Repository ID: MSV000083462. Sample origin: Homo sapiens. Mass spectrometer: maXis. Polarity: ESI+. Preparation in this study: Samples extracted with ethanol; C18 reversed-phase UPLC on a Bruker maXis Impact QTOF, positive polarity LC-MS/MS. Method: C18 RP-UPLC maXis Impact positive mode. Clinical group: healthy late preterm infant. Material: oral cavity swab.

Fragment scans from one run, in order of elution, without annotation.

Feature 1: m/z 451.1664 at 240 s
95.0515=2
105.0343=5
147.1158=2
149.0600=3
163.0696=2
167.1082=2
179.0000=3
197.0089=2
203.0582=3
207.0987=3
209.1164=2
223.0642=3
233.0790=2
241.0749=26
242.0771=4
247.0921=2
249.1450=3
251.1167=2
259.0858=66
260.0897=6
261.0860=2
265.1015=3
265.1352=2
267.0560=2
277.0963=100
278.0973=14
283.0337=2
285.0666=6
295.1072=11
329.1351=2
335.1479=2
411.2004=4
433.2505=2
448.2575=2
449.2520=11
451.1636=22

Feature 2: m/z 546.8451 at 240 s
80.0566=1
87.0464=1
89.0617=9
102.0680=2
124.0816=1
133.0864=10
144.0780=2
177.1131=5
221.1389=1
233.0788=15
234.0825=2
335.1843=2
337.1060=100
338.1090=16
339.1139=3
435.1754=1
545.2795=2

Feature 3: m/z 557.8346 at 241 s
73.0314=9
80.0570=7
87.0469=14
89.0610=80
102.0701=20
103.0401=5
124.0813=15
131.0711=5
133.0868=100
134.0917=5
144.0784=30
146.0950=9
149.0596=15
155.0995=11
166.0907=16
175.0989=5
177.1123=44
181.0486=5
188.1049=6
221.1396=8
229.0751=5
233.0794=9
241.0773=4
247.0886=9
259.0863=16
277.0969=32
283.1736=5
285.0605=6
347.1492=6
347.1849=7
349.1600=7
349.1982=7
351.2132=5
371.1106=5
555.1884=13

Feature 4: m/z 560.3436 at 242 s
73.0309=12
80.0578=7
87.0462=17
89.0609=62
102.0695=17
105.0347=5
107.0708=4
111.0731=12
124.0824=22
131.0704=5
133.0865=100
134.0895=7
144.0779=8
146.0932=4
149.0610=7
155.0995=10
177.1137=27
178.1147=4
221.1402=5
229.0733=4
233.0776=8
249.1456=8
261.1038=5
285.0643=11
337.1044=38
338.1109=7
347.1707=4
349.1641=11
349.2003=13
351.1770=6
353.2021=5
371.0791=4
385.1918=4
557.3046=11
557.8065=10
558.3085=5

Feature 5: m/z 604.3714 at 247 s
73.0311=10
80.0562=9
87.0462=11
89.0616=67
102.0696=20
107.0513=6
124.0820=27
133.0866=100
144.0786=12
146.0946=12
149.0623=9
155.1001=11
175.0980=7
177.1130=39
181.0499=9
215.0249=6
261.1147=6
267.0583=9
267.1534=5
285.0632=8
289.1429=7
291.1273=10
291.1522=7
293.1624=6
296.0996=8
303.1291=5
337.1034=23
355.1447=6
365.1391=28
385.1928=5
391.1806=7
391.2045=7
409.0539=19
601.3315=24
601.8283=8
602.3387=5

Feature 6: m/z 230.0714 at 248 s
77.0398=7
95.0492=5
105.0342=100
106.0367=14
122.1066=4
149.0611=58
150.0634=9
160.9916=10
179.0026=13
197.0129=21
215.0218=33

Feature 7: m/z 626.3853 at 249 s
87.0474=1
89.0615=5
102.0687=1
124.0811=1
133.0870=5
151.0400=7
177.1133=2
313.0940=1
393.9698=1
394.9749=2
415.1700=1
415.9756=1
456.9965=1
477.0021=2
477.9929=2
478.9961=2
540.0090=2
541.0123=11
542.0106=2
559.0239=4
622.0316=5
623.0372=100
624.0385=28

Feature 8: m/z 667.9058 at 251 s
73.0319=7
89.0610=66
102.0683=19
124.0818=13
131.0724=6
133.0871=100
144.0789=19
149.0596=6
155.1014=13
165.0915=6
166.0929=21
175.0939=6
177.1138=58
178.1208=6
181.0490=8
188.1065=6
199.1259=6
210.1199=13
221.1387=11
283.1811=6
285.0663=6
325.1257=7
337.1096=9
338.1149=8
345.1599=6
349.1580=7
351.1810=11
351.2178=24
353.1619=6
353.1987=6
355.2223=5
365.1405=8
367.1766=5
367.2075=6
622.0370=27
665.3560=6

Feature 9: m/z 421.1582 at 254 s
105.0348=6
149.0605=16
152.9963=7
160.9911=5
165.0938=4
167.0733=5
179.0050=19
180.9911=12
185.0874=7
197.0138=41
203.0964=15
211.0660=16
211.1010=4
215.0238=65
216.0273=5
219.0915=7
221.1070=21
229.0767=34
230.0776=4
233.0344=5
247.0879=100
248.0928=6
249.0467=9
265.0987=36
266.0975=6
267.0562=38
268.0624=6
285.0662=54
286.0668=5
305.1458=5
383.1811=4
401.1946=6
403.2128=4
419.2041=16
419.2479=17
421.1596=43

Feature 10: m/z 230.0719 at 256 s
77.0403=10
95.0516=11
105.0356=100
106.0349=7
133.0197=5
149.0613=87
150.0648=9
160.9920=9
179.0017=15
197.0112=11
215.0251=39

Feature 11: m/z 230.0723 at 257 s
81.0723=10
91.0569=6
95.0494=7
95.0889=4
105.0353=100
105.0700=4
106.0439=7
119.0867=5
121.0999=5
123.1175=7
129.0710=8
134.1043=4
147.0814=4
147.1196=11
148.1221=4
149.0614=57
150.0643=14
157.1010=7
160.9934=4
175.1100=5
179.0035=12
197.0128=26
215.0245=23
221.1047=5

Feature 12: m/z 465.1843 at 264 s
133.0999=3
149.0580=5
149.0997=4
163.0720=3
207.1018=3
215.0262=4
217.0765=4
226.1259=3
229.0412=5
233.0817=3
233.1176=3
237.0816=4
251.1275=10
255.0938=15
267.0589=5
271.0865=3
273.1022=47
274.1055=9
285.0677=7
291.1139=100
292.1168=11
293.1318=3
309.1267=8
351.1790=3
421.1575=6
439.1678=4
445.2744=3
463.2366=12
463.2735=12
465.1814=24

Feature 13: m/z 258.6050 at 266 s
56.9672=1
77.0412=4
95.0508=5
105.0349=100
106.0380=10
107.0431=1
115.0080=3
117.0019=2
123.0459=1
133.0174=4
149.0106=1
151.0293=4
160.9918=18
161.9965=1
163.0768=31
164.0802=5
165.9966=2
179.0025=32
180.0074=2
191.0618=1
197.0134=47
198.0177=5
201.0088=1
209.0682=3
210.0718=1
215.0238=83
216.0266=8
217.0230=1
219.0154=1
233.0342=4
255.0548=2

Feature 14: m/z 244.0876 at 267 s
91.0568=4
95.0541=7
99.0039=5
105.0348=47
106.0374=9
145.0177=5
149.0615=7
160.9915=12
163.0253=5
179.0033=41
197.0124=69
215.0246=100
216.0237=7

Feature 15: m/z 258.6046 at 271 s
77.0403=4
95.0502=6
105.0349=100
106.0382=9
112.9924=3
115.0072=3
117.0017=2
131.0022=3
133.0183=3
149.0125=2
151.0291=3
160.9922=16
161.9956=2
163.0762=30
164.0793=4
165.0241=1
179.0025=35
180.0067=3
181.0015=1
183.0339=1
191.0597=3
193.0182=3
197.0133=64
198.0166=7
201.0058=2
207.0536=1
209.0700=3
211.0292=6
215.0239=88
216.0267=9
217.0266=2
219.0167=2
229.0379=5
233.0343=5
238.0412=1
255.0551=1

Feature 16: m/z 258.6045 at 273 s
56.9693=1
77.0407=3
95.0505=5
105.0348=99
106.0381=9
112.9917=3
115.0077=2
117.0022=2
131.0026=3
133.0188=3
149.0130=2
151.0279=3
160.9918=16
161.9958=2
163.0762=29
164.0794=4
165.0218=1
173.0498=1
175.0077=1
179.0023=39
180.0069=4
183.0327=2
191.0606=4
193.0176=5
197.0130=62
198.0164=7
201.0060=2
209.0695=3
211.0283=7
215.0237=100
216.0275=9
217.0235=1
219.0159=2
229.0388=5
233.0340=5
255.0556=2

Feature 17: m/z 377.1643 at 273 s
105.0347=28
106.0375=2
133.0181=1
151.0283=2
160.9921=6
163.0757=4
173.0497=1
179.0027=11
191.0596=7
197.0130=21
198.0165=2
209.0698=8
211.0297=1
215.0236=34
216.0266=3
229.0382=1
229.0826=1
233.0331=2
237.0439=2
249.1024=3
255.0554=2
258.1027=100
259.1052=5
260.1005=2
267.1125=3
277.0759=2
295.0867=18
296.0920=2
313.0973=24
314.1012=4

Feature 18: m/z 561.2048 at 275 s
160.9927=4
163.0762=1
179.0021=10
197.0135=18
198.0163=1
215.0237=32
216.0263=3
233.0372=2
237.0440=3
238.0432=1
255.0550=6
261.1107=6
277.0761=4
295.0874=32
296.0913=4
313.0977=41
314.1006=7
321.1668=2
323.0821=100
323.1478=1
323.1866=1
324.0847=17
325.0861=2
325.1677=1
337.1082=2
341.0927=69
342.0972=12
343.0913=2
343.1483=1
399.1129=2
417.1247=1
515.1936=1

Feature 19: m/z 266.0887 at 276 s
77.0410=4
81.0354=5
95.0517=7
105.0350=57
106.0377=5
126.9859=7
130.9810=6
132.9738=12
134.9892=11
136.9700=6
137.0016=7
144.9939=4
146.9735=4
148.9904=15
150.9852=100
151.9872=6
153.9925=4
163.0768=9
164.9619=6
167.0025=6
168.9953=59
180.9986=4
182.9729=11
191.0138=8
192.0141=4
194.0213=4
194.9745=7
207.0333=8
209.0287=42
210.0310=4
212.9845=39
230.9951=14
235.0058=8
251.0036=7
253.0165=43
254.0188=8

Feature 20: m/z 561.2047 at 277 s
105.0344=2
107.0496=1
160.9927=4
163.0759=3
179.0029=9
197.0134=23
198.0181=2
215.0233=36
216.0272=3
219.0294=1
219.0559=2
233.0327=2
237.0439=3
255.0560=6
258.1011=1
261.1116=6
277.0749=7
278.0797=1
295.0867=45
296.0894=7
313.0975=60
314.0999=8
315.1000=2
323.0822=100
323.1516=1
323.1809=1
324.0846=19
325.0849=3
341.0927=84
342.0970=14
343.0980=3
364.1100=1
399.1133=3
417.1257=3
515.1992=5
516.2040=2

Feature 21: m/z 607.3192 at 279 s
229.0757=1
247.0870=4
261.1099=4
262.1143=1
269.1062=5
287.1179=8
288.1216=1
295.0843=1
313.0950=1
333.1727=2
351.1862=8
352.1885=2
365.1364=4
366.1410=7
367.1429=3
367.2109=3
369.1967=30
370.2007=6
371.2036=2
387.2072=100
388.2108=17
389.2118=4
391.2054=1
410.2235=1
607.3174=5

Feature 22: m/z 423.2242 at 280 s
105.0343=37
157.0512=13
160.9924=6
163.0762=13
166.0589=12
179.0016=16
180.9915=6
191.0591=8
197.0125=31
197.0837=15
206.0889=9
209.0693=18
215.0234=49
229.0758=9
245.1132=8
247.0863=23
251.0953=7
255.0553=7
257.0956=7
258.1022=100
259.1055=9
269.1079=19
277.0767=8
287.1181=32
288.1202=6
295.0861=42
295.1568=7
304.1619=10
313.0964=30
351.1850=8
369.1989=10
387.2083=17
399.1138=45
400.1146=10
417.1247=31
418.1296=8

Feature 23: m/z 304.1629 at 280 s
95.0883=6
105.0347=38
115.0069=7
131.0021=8
149.0141=6
149.0627=7
160.9925=20
171.0322=6
173.0478=9
179.0026=36
189.0463=11
191.0586=15
197.0129=77
209.0685=14
213.0789=8
214.9981=9
215.0246=100
216.0283=8
217.0744=10
225.0796=6
229.0752=28
231.0897=31
233.0335=10
235.0986=6
243.0945=6
247.0867=48
248.0878=10
251.0945=9
253.1136=6
269.1063=43
270.1117=10
271.1216=20
273.1017=5
277.0790=6
287.1178=71
295.0860=11

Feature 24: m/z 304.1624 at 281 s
81.0711=12
105.0354=42
112.9916=8
133.0178=7
149.0107=5
149.0600=7
160.9908=10
173.0480=6
179.0021=31
189.0449=8
191.0587=16
197.0120=68
198.0145=6
199.0658=7
207.0572=6
209.0694=9
213.0809=14
215.0231=100
216.0309=7
217.0773=10
225.0824=6
229.0753=20
231.0910=22
233.0357=6
243.0910=7
247.0861=43
251.0947=9
253.1111=8
257.1079=6
261.1014=11
269.1061=48
270.1100=6
271.1229=14
287.1182=52
288.1237=9
295.0881=14

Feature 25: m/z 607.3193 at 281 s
229.0755=2
247.0853=6
251.0954=2
259.1236=1
261.1108=6
262.1129=2
269.1074=5
277.2179=2
287.1165=11
295.2313=1
333.1731=3
351.1855=11
352.1902=2
365.1383=7
366.1404=11
367.1389=5
367.2101=2
368.1423=1
369.1972=56
370.1988=11
371.1964=3
385.1920=2
387.2069=100
388.2115=18
389.2116=4
391.2061=1
410.2279=2
605.3045=1
605.3401=1
607.3196=7

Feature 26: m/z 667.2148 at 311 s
157.1037=1
163.0770=2
167.0858=1
227.1450=3
228.1396=1
261.1084=2
287.1705=2
335.1852=4
336.1859=2
337.1025=50
337.1995=1
337.2314=2
338.1066=8
351.1774=2
351.2118=7
353.0024=2
353.0987=100
353.1903=4
353.2294=5
354.1025=17
354.2045=2
355.1049=3
365.1310=1
367.1618=2
369.1989=1
371.1725=2
371.2062=1
387.2047=2
455.1962=1
489.2110=2
549.2315=4
609.2540=5
610.2606=2
622.0280=4
665.3044=2
665.4004=3

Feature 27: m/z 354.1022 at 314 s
105.0349=100
107.0852=18
119.0866=21
121.0267=27
134.1013=18
147.1190=17
149.0591=74
179.0014=25
197.0103=41
215.0220=61
285.0623=21
313.0910=21
352.2195=24
354.1052=73

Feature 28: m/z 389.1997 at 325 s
105.0331=14
105.0693=31
114.0060=13
126.0060=16
128.9856=10
140.0044=100
149.0106=33
149.0566=18
154.0018=79
163.0067=60
172.9752=11
182.0327=41
183.0339=12
190.9858=22
191.0375=18
201.0433=26
207.0500=11
208.9963=34
210.0655=34
219.0527=64
221.0687=18
227.0065=13
229.0411=13
237.0633=59
238.0958=20
247.0441=21
265.0568=60
266.1268=18
283.0693=16
288.9841=24
303.1085=23
306.9944=36
321.1190=50
322.1229=10
345.0483=27
363.0569=38

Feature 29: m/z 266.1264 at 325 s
89.0243=11
100.0113=10
100.9894=7
105.0326=10
110.9737=15
114.0072=35
126.0080=14
126.9695=18
128.9849=21
131.0366=18
140.0040=19
144.9808=26
146.9958=21
149.0084=9
149.0476=25
161.0471=9
162.9918=17
165.0056=14
165.0424=8
167.0577=24
172.9735=11
179.0586=13
183.0288=14
189.0409=10
190.9850=27
201.0425=46
203.0594=8
207.0515=15
208.9953=30
219.0522=96
220.0574=7
221.0685=9
225.0596=9
227.0057=12
237.0629=100
247.0468=13

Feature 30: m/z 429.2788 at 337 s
105.0321=6
145.1027=3
155.1037=3
197.0108=6
203.0658=4
215.0199=8
263.0786=3
295.0810=3
353.1899=4
387.2312=5
427.2568=5
429.2796=100

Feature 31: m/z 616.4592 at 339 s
117.0902=31
125.0923=10
149.0581=7
171.1021=6
175.1313=17
195.1198=6
227.1243=9
233.1745=7
245.9379=6
261.1070=43
303.1172=37
304.1234=8
307.0983=8
331.9518=11
337.1037=36
338.1052=8
351.9537=9
373.1954=7
373.9671=7
379.1106=36
379.2092=7
381.1266=11
381.2131=6
393.9705=14
413.9699=17
415.9695=21
455.9842=23
457.9851=9
475.9846=38
477.9850=32
540.0021=100
554.2747=7
558.0134=32
613.2989=24
613.7984=9
614.2990=14

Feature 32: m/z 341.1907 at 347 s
81.0696=4
95.0847=4
105.0333=99
106.0387=5
109.0623=3
109.1001=4
119.0845=4
121.0999=4
131.0860=4
149.0597=6
151.1065=3
163.0737=100
164.0776=5
165.1241=3
179.0009=4
197.0101=5
215.0204=5
233.1502=3
249.2270=3
341.1909=12

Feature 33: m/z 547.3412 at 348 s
125.0943=3
135.1159=3
149.0564=3
189.1099=3
215.0183=2
233.0768=28
234.0808=5
245.1423=3
261.1074=11
313.0908=3
335.2163=7
336.2313=2
337.0103=2
337.1003=100
337.2328=6
338.0591=2
338.1021=25
339.1068=5
347.1727=3
369.1887=2
544.3361=2
545.3560=27
547.3437=71

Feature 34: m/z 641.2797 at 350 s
105.0336=3
125.0974=4
149.0594=4
163.0748=3
171.1023=4
189.1093=4
191.1049=2
227.0533=6
227.1247=55
228.1284=6
245.0653=11
263.0771=30
264.0826=2
285.0986=3
295.2279=3
301.0923=11
302.1047=2
319.1044=3
331.1946=2
335.2156=3
337.1002=4
370.1931=2
371.2054=3
397.1523=6
397.2210=2
415.1588=15
453.1756=85
454.1794=23
455.1772=3
457.1611=2
471.1862=42
472.1939=9
638.3568=3
639.2921=3
639.3331=5
641.2798=100

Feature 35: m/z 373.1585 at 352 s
72.0474=8
105.0320=26
118.0510=8
121.0276=32
149.0580=28
163.0729=19
179.0015=5
179.0671=26
197.0103=10
251.0789=6
268.2610=100
269.2638=16
285.0614=6
358.1888=6
371.2782=26
373.1577=58

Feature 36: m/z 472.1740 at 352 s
91.0512=6
93.0703=6
95.0493=9
98.9754=19
105.0329=14
107.0863=6
116.9849=13
117.0688=8
129.0692=10
131.0825=8
133.1002=11
143.0850=7
147.1145=8
149.0580=19
153.0973=10
155.0907=8
157.1006=9
159.0425=39
160.0466=6
163.0741=13
165.0930=7
167.0811=9
177.0014=9
179.0466=8
211.0852=6
215.0216=8
232.0985=8
233.0763=40
241.0977=9
243.0979=6
245.0691=8
261.1059=100
262.1107=14
292.1109=8
355.1590=7
369.1871=7

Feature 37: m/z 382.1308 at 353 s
105.0308=25
109.0652=31
148.9981=35
176.9944=54
195.0025=74
243.0982=18
382.1322=100

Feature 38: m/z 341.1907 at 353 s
95.0851=4
105.0328=100
106.0397=3
109.1025=3
133.0983=3
149.0547=3
151.0700=3
163.0737=97
164.0760=8
259.1664=6
269.1369=3
285.1253=6
339.1790=3
341.1895=48

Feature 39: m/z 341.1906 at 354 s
91.0540=3
95.0486=5
105.0332=100
106.0369=6
107.0853=3
109.0982=3
123.0413=2
149.0573=5
163.0404=3
163.0741=83
163.1101=3
164.0758=6
215.0190=3
255.0907=3
259.1619=3
269.1317=4
285.1275=14
341.1904=49

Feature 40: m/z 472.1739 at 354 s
98.9765=6
105.0308=9
109.1014=6
117.0686=9
119.0837=8
125.0968=5
135.0794=6
149.0574=11
153.0990=6
155.0824=5
163.0741=21
164.0774=5
211.0861=9
215.0245=5
232.0890=6
233.0751=32
261.1068=100
262.1089=12
271.1007=5
287.0805=6
397.2639=5
423.1699=6
